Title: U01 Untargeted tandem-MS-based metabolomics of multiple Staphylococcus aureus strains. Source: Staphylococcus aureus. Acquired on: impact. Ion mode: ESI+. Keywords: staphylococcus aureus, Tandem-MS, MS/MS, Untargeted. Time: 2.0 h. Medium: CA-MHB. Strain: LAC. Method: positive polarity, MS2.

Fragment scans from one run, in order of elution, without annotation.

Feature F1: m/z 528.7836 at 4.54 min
#Product m/z;norm. int.
229.152;1.000
155.079;0.425
284.120;0.415
186.123;0.249
219.132;0.229
173.126;0.192
397.202;0.158
127.086;0.146
214.117;0.145
132.099;0.106
519.995;0.102
185.168;0.085
297.995;0.081
369.206;0.080
295.154;0.079
496.278;0.078
438.267;0.073
156.083;0.072

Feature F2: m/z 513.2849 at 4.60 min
#Product m/z;norm. int.
245.111;1.000
342.180;0.346
455.262;0.311
217.132;0.243
472.289;0.185
171.146;0.175
120.078;0.165
343.184;0.142
195.108;0.139
456.264;0.131
427.266;0.101
358.210;0.078
246.112;0.076
126.054;0.075
181.095;0.072
167.116;0.070
314.188;0.068
199.140;0.068

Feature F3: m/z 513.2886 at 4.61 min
#Product m/z;norm. int.
245.115;1.000
342.178;0.575
217.131;0.399
455.263;0.331
120.078;0.311
171.147;0.304
472.289;0.196
427.270;0.185
456.267;0.167
227.100;0.133
358.210;0.125
126.053;0.111
343.181;0.107
167.116;0.105
209.091;0.104
195.111;0.098
246.120;0.096
181.094;0.095

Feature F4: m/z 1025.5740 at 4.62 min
#Product m/z;norm. int.
827.434;1.000
781.466;0.471
1025.567;0.424
583.326;0.397
828.438;0.396
782.467;0.172
829.434;0.127
455.268;0.126
584.325;0.103
653.408;0.072
355.166;0.072
342.181;0.071
245.114;0.070
373.173;0.056
654.402;0.046
827.564;0.046
810.422;0.040
682.401;0.038

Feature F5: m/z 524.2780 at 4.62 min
#Product m/z;norm. int.
245.116;1.000
425.210;0.974
171.147;0.593
376.680;0.577
342.180;0.539
425.706;0.440
427.269;0.383
455.271;0.370
217.128;0.332
246.114;0.221
120.077;0.200
377.180;0.200
508.234;0.179
426.207;0.177
172.149;0.163
358.223;0.160
227.102;0.156
395.155;0.153

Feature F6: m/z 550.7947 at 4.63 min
#Product m/z;norm. int.
230.112;1.000
337.222;0.384
155.079;0.318
136.074;0.296
365.218;0.205
183.146;0.189
235.146;0.156
245.125;0.128
231.112;0.110
399.198;0.108
338.223;0.105
252.126;0.095
240.169;0.085
213.087;0.078
217.131;0.076
133.058;0.050
214.084;0.049
467.252;0.049

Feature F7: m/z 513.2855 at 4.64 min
#Product m/z;norm. int.
245.113;1.000
455.266;0.351
342.182;0.325
217.132;0.272
171.148;0.239
120.078;0.206
427.267;0.192
472.291;0.116
195.114;0.114
246.126;0.111
199.141;0.104
358.213;0.100
167.117;0.093
209.091;0.091
456.268;0.090
227.100;0.075
428.271;0.074
126.054;0.073

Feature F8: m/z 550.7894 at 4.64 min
#Product m/z;norm. int.
230.112;1.000
183.148;0.494
337.224;0.427
235.145;0.371
365.222;0.310
136.077;0.305
217.135;0.285
155.085;0.219
213.079;0.216
245.127;0.210
263.137;0.209
252.137;0.175
338.220;0.142
399.204;0.130
366.225;0.103
133.061;0.103
246.133;0.096
127.081;0.086

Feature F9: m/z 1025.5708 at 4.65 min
#Product m/z;norm. int.
827.434;1.000
1025.576;0.733
828.440;0.468
781.464;0.429
583.324;0.352
829.430;0.146
782.470;0.144
455.260;0.132
653.405;0.123
355.162;0.109
584.330;0.104
342.184;0.086
373.171;0.076
783.476;0.064
486.277;0.053
782.423;0.050
828.331;0.049
245.114;0.048

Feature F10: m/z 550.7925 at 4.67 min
#Product m/z;norm. int.
230.112;1.000
337.222;0.448
136.072;0.374
213.086;0.317
183.147;0.291
155.080;0.269
217.135;0.263
365.217;0.256
245.126;0.253
231.115;0.190
252.133;0.188
235.142;0.186
263.138;0.147
399.200;0.147
133.058;0.141
338.227;0.127
240.168;0.116
484.306;0.068

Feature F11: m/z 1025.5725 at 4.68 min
#Product m/z;norm. int.
827.429;1.000
1025.568;0.631
828.434;0.368
781.460;0.363
583.324;0.282
455.260;0.146
584.321;0.122
782.483;0.114
245.112;0.087
829.441;0.086
653.397;0.084
342.186;0.081
373.164;0.079
810.409;0.068
654.407;0.059
783.466;0.054
682.405;0.052
356.164;0.050

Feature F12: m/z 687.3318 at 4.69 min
#Product m/z;norm. int.
229.152;1.000
534.220;0.305
217.079;0.299
212.100;0.289
230.154;0.172
167.079;0.127
185.088;0.103
184.107;0.094
309.144;0.093
535.219;0.083
288.113;0.074
516.209;0.070
647.306;0.069
195.075;0.067
419.153;0.065
440.247;0.063
171.073;0.062
437.158;0.061

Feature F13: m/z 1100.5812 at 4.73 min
#Product m/z;norm. int.
1100.589;1.000
594.327;0.783
838.459;0.341
365.216;0.254
595.327;0.213
230.112;0.164
871.468;0.136
839.447;0.107
337.225;0.107
609.341;0.104
245.124;0.095
595.282;0.084
873.478;0.081
366.214;0.062
263.132;0.061
360.188;0.058
183.146;0.057
661.367;0.052

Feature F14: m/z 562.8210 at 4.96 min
#Product m/z;norm. int.
344.180;1.000
455.263;0.999
199.107;0.903
342.181;0.840
227.102;0.830
472.289;0.633
245.128;0.604
171.146;0.556
217.133;0.512
427.269;0.508
229.116;0.491
555.328;0.383
358.211;0.320
326.169;0.308
456.268;0.307
120.080;0.282
199.143;0.267
486.268;0.198

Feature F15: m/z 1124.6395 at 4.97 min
#Product m/z;norm. int.
926.499;1.000
1124.637;0.973
781.461;0.508
927.504;0.466
583.325;0.329
782.464;0.225
928.505;0.143
455.263;0.111
584.326;0.110
653.402;0.103
472.239;0.096
344.179;0.085
342.180;0.083
682.388;0.046
585.327;0.045
454.231;0.043
472.293;0.038
555.333;0.037

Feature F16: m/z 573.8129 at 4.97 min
#Product m/z;norm. int.
474.743;1.000
171.147;0.877
475.245;0.754
344.180;0.582
199.141;0.393
227.101;0.307
426.215;0.305
245.128;0.271
455.271;0.254
426.721;0.251
427.273;0.229
217.131;0.216
342.183;0.216
472.292;0.195
199.105;0.187
120.076;0.183
228.105;0.162
358.205;0.160

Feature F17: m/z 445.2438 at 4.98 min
#Product m/z;norm. int.
136.072;1.000
229.155;0.788
217.131;0.557
155.079;0.359
383.229;0.355
245.125;0.325
235.140;0.305
399.202;0.230
120.076;0.196
286.175;0.155
137.077;0.140
127.088;0.108
183.145;0.102
360.195;0.090
230.149;0.089
252.134;0.081
188.959;0.062
184.146;0.059

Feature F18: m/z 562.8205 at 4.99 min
#Product m/z;norm. int.
455.265;1.000
342.181;0.896
227.101;0.802
245.128;0.763
344.180;0.713
199.106;0.698
171.148;0.665
472.291;0.577
427.270;0.513
217.133;0.464
229.117;0.414
555.329;0.300
343.184;0.297
120.077;0.293
199.142;0.292
195.112;0.281
358.213;0.267
456.267;0.247

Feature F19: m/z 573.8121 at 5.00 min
#Product m/z;norm. int.
474.744;1.000
171.147;0.488
475.244;0.355
217.131;0.329
426.221;0.263
344.178;0.259
486.267;0.256
199.109;0.253
455.265;0.235
199.143;0.229
227.102;0.200
426.721;0.159
456.268;0.150
472.291;0.135
245.131;0.129
427.267;0.116
342.185;0.113
172.147;0.112

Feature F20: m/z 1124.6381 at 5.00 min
#Product m/z;norm. int.
926.500;1.000
1124.640;0.924
927.505;0.612
781.462;0.575
583.324;0.432
782.469;0.237
472.240;0.167
584.324;0.164
928.510;0.140
342.182;0.096
455.263;0.093
344.182;0.091
682.394;0.066
653.403;0.059
454.233;0.058
654.402;0.055
585.322;0.045
829.434;0.039

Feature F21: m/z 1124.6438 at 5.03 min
#Product m/z;norm. int.
926.495;1.000
1124.638;0.744
927.501;0.501
781.465;0.458
583.320;0.296
782.461;0.218
344.184;0.169
472.240;0.166
342.181;0.110
928.500;0.105
584.331;0.090
783.464;0.082
653.404;0.069
456.265;0.068
455.257;0.063
472.290;0.060
927.413;0.053
753.503;0.051

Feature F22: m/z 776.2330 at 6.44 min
#Product m/z;norm. int.
355.069;1.000
359.031;0.405
356.072;0.372
371.101;0.332
223.063;0.298
285.014;0.281
281.051;0.278
299.062;0.238
341.013;0.208
167.052;0.194
429.086;0.194
445.117;0.191
300.063;0.163
225.047;0.156
357.068;0.137
266.999;0.125
372.105;0.113
297.089;0.106

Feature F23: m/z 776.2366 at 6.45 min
#Product m/z;norm. int.
355.069;1.000
299.062;0.353
356.068;0.326
223.062;0.320
359.026;0.309
429.087;0.223
281.051;0.221
371.102;0.209
357.062;0.199
285.012;0.164
266.997;0.149
341.019;0.146
297.082;0.130
225.045;0.125
224.063;0.113
431.085;0.097
430.095;0.086
361.024;0.084

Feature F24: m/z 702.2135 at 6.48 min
#Product m/z;norm. int.
355.068;1.000
359.027;0.302
223.061;0.297
299.059;0.283
371.098;0.249
356.070;0.248
429.088;0.206
285.007;0.200
357.065;0.194
225.042;0.145
266.995;0.140
341.020;0.129
281.051;0.120
360.028;0.102
430.086;0.101
372.096;0.070
300.061;0.067
373.093;0.065

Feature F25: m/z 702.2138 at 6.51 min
#Product m/z;norm. int.
355.068;1.000
223.061;0.393
299.059;0.380
359.029;0.320
356.068;0.293
371.098;0.258
285.008;0.230
429.086;0.215
225.042;0.186
341.015;0.186
281.051;0.175
357.067;0.168
266.997;0.133
430.086;0.107
300.064;0.096
224.063;0.092
361.022;0.090
360.026;0.086

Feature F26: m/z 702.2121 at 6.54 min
#Product m/z;norm. int.
355.067;1.000
223.063;0.311
359.026;0.303
356.072;0.301
341.013;0.282
371.096;0.234
299.060;0.228
429.092;0.224
285.010;0.207
281.050;0.178
267.001;0.155
357.068;0.132
445.114;0.123
360.026;0.111
149.043;0.095
225.041;0.095
430.091;0.086
300.069;0.085

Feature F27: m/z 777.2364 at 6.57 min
#Product m/z;norm. int.
355.072;1.000
299.063;0.561
359.026;0.448
371.103;0.322
223.063;0.312
357.065;0.233
281.051;0.226
356.071;0.208
429.088;0.197
372.102;0.186
430.088;0.185
225.039;0.157
297.077;0.146
224.064;0.144
239.096;0.125
300.062;0.109
358.061;0.107
341.018;0.096

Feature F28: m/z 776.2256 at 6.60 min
#Product m/z;norm. int.
355.067;1.000
356.069;0.362
223.060;0.353
281.051;0.314
429.083;0.273
341.012;0.271
285.005;0.262
371.096;0.235
359.023;0.218
299.059;0.208
357.067;0.197
430.082;0.197
373.078;0.175
360.026;0.166
266.999;0.150
445.119;0.138
300.053;0.137
297.083;0.137

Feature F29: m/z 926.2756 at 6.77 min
#Product m/z;norm. int.
355.068;1.000
371.102;0.525
356.068;0.368
430.090;0.272
357.069;0.268
299.066;0.240
445.125;0.239
341.015;0.222
359.025;0.222
429.089;0.206
297.081;0.171
223.059;0.162
372.096;0.160
373.081;0.150
285.009;0.146
360.032;0.132
281.050;0.102
446.122;0.097

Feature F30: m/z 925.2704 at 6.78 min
#Product m/z;norm. int.
355.066;1.000
371.097;0.460
359.026;0.455
429.087;0.406
356.065;0.327
299.060;0.298
341.014;0.249
445.115;0.188
223.067;0.170
357.068;0.167
430.089;0.161
297.080;0.153
281.052;0.152
372.105;0.127
285.004;0.126
266.998;0.109
431.083;0.100
167.057;0.088

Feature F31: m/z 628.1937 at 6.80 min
#Product m/z;norm. int.
355.069;1.000
223.062;0.511
299.061;0.432
285.008;0.376
356.069;0.298
225.041;0.285
281.051;0.227
359.027;0.220
266.997;0.206
357.066;0.153
371.100;0.152
341.017;0.136
300.061;0.125
224.064;0.087
207.031;0.078
286.008;0.077
429.090;0.070
149.042;0.068

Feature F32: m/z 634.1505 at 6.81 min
#Product m/z;norm. int.
357.067;1.000
634.151;0.979
358.067;0.711
225.060;0.518
268.997;0.395
355.070;0.387
299.060;0.329
288.007;0.328
356.069;0.297
301.059;0.295
224.062;0.292
287.007;0.267
359.060;0.263
284.048;0.222
226.044;0.207
227.037;0.190
282.050;0.184
223.068;0.181

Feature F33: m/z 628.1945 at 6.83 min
#Product m/z;norm. int.
355.068;1.000
223.061;0.463
299.061;0.439
285.009;0.423
225.042;0.267
356.070;0.236
281.049;0.228
371.098;0.200
266.997;0.200
359.030;0.185
357.066;0.165
341.014;0.158
429.088;0.140
300.066;0.115
207.033;0.111
224.063;0.095
286.009;0.082
372.098;0.082

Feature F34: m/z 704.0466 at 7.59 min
#Product m/z;norm. int.
644.012;1.000
645.017;0.120
693.195;0.074
581.283;0.063
527.991;0.061
414.792;0.058
385.883;0.056
155.082;0.055
446.394;0.054
637.956;0.054
456.840;0.052
563.904;0.047
538.901;0.046

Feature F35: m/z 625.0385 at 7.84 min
#Product m/z;norm. int.
622.029;1.000
623.033;0.319
540.007;0.127
477.989;0.046
558.016;0.043
541.010;0.035

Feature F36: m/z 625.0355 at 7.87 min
#Product m/z;norm. int.
622.029;1.000
623.032;0.271
540.006;0.122
558.017;0.040
477.989;0.039

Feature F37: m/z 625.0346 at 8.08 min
#Product m/z;norm. int.
622.029;1.000
623.032;0.292
540.005;0.119
477.988;0.055
558.018;0.044

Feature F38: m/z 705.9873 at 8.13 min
#Product m/z;norm. int.
644.017;1.000
705.986;0.348
645.008;0.150
602.033;0.111
685.983;0.070
622.029;0.067
646.006;0.050
601.965;0.049
484.789;0.046
509.954;0.045
432.926;0.043
688.332;0.043
492.314;0.037
292.855;0.035
524.194;0.035
667.958;0.035

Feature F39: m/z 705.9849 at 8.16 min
#Product m/z;norm. int.
644.013;1.000
705.980;0.184
602.028;0.130
645.013;0.116
643.961;0.110
622.032;0.094
316.029;0.056
646.019;0.055
306.947;0.044
603.019;0.040
596.902;0.039
685.981;0.038
366.057;0.037

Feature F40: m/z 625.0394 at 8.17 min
#Product m/z;norm. int.
622.029;1.000
623.032;0.271
540.006;0.110
558.017;0.043
477.988;0.042

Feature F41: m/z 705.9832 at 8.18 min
#Product m/z;norm. int.
644.011;1.000
705.979;0.212
645.023;0.186
602.035;0.114
640.000;0.074
84.961;0.068
646.030;0.065
685.995;0.052
254.931;0.040
331.936;0.036
84.911;0.036
511.894;0.035
391.016;0.032
175.032;0.031
312.917;0.031

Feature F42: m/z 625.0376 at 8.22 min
#Product m/z;norm. int.
622.029;1.000
623.031;0.308
540.006;0.126
477.988;0.053
558.017;0.044

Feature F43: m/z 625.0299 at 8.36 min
#Product m/z;norm. int.
622.029;1.000
623.032;0.297
540.006;0.125
558.016;0.047
477.989;0.046
475.992;0.034

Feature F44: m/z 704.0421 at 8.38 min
#Product m/z;norm. int.
644.009;1.000
602.017;0.190
645.008;0.126
216.129;0.059
186.023;0.058
293.974;0.057
360.969;0.049
508.918;0.047
665.330;0.047
686.962;0.047
453.197;0.045
540.990;0.045
129.100;0.044

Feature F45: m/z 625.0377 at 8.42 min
#Product m/z;norm. int.
622.028;1.000
623.033;0.299
540.007;0.138
558.016;0.052
477.989;0.044
393.970;0.033

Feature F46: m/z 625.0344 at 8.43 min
#Product m/z;norm. int.
622.029;1.000
623.031;0.305
540.006;0.131
558.018;0.048
477.991;0.048
393.968;0.034

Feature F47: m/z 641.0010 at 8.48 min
#Product m/z;norm. int.
602.023;1.000
435.991;0.433
358.942;0.249
197.132;0.205
603.035;0.193
458.980;0.191
371.003;0.184
320.096;0.181

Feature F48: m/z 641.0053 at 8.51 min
#Product m/z;norm. int.
602.025;1.000
603.023;0.584
641.007;0.384
497.827;0.262
268.121;0.243
377.880;0.241
146.981;0.235
244.170;0.232
551.859;0.227
542.013;0.224
219.112;0.219
394.806;0.216
377.093;0.214

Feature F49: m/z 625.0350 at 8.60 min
#Product m/z;norm. int.
622.029;1.000
623.031;0.295
540.006;0.142
477.990;0.050
558.019;0.036

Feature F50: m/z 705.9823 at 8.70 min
#Product m/z;norm. int.
644.011;1.000
705.986;0.235
602.027;0.187
645.021;0.132
685.978;0.089
582.011;0.058
622.048;0.057
422.900;0.049
167.004;0.047
568.648;0.045
498.793;0.043
234.126;0.042
419.079;0.042
590.458;0.042
152.971;0.040
435.981;0.040
688.988;0.039
509.327;0.039

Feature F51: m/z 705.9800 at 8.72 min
#Product m/z;norm. int.
644.013;1.000
705.983;0.334
602.018;0.178
645.013;0.120
132.992;0.070
622.039;0.069
218.918;0.064
125.100;0.057
518.066;0.057
643.886;0.057
603.037;0.055
388.898;0.052
84.077;0.047
409.985;0.046
657.926;0.045
435.004;0.043
503.079;0.043

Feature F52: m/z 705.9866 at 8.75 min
#Product m/z;norm. int.
644.008;1.000
705.980;0.477
645.011;0.248
602.027;0.230
685.967;0.077
431.840;0.060
324.966;0.054
164.986;0.054
429.885;0.051
434.829;0.051
454.778;0.051
382.840;0.050
444.954;0.050
331.959;0.048
406.015;0.047
254.928;0.046
622.082;0.046

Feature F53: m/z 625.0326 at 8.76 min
#Product m/z;norm. int.
622.029;1.000
623.031;0.299
540.006;0.127
477.991;0.047
558.016;0.038
393.969;0.031

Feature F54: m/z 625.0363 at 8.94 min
#Product m/z;norm. int.
622.031;1.000
623.034;0.297
540.009;0.141
477.988;0.060
558.021;0.050
541.010;0.047
393.971;0.046
475.994;0.035

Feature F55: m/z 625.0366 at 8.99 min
#Product m/z;norm. int.
622.031;1.000
623.036;0.311
540.008;0.106
477.991;0.047
558.020;0.035
393.969;0.030

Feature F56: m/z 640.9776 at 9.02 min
#Product m/z;norm. int.
602.003;1.000
581.990;0.360
601.949;0.354
182.899;0.341
526.941;0.328
560.840;0.318
545.167;0.283
622.001;0.264
620.807;0.261
541.979;0.258
561.996;0.255
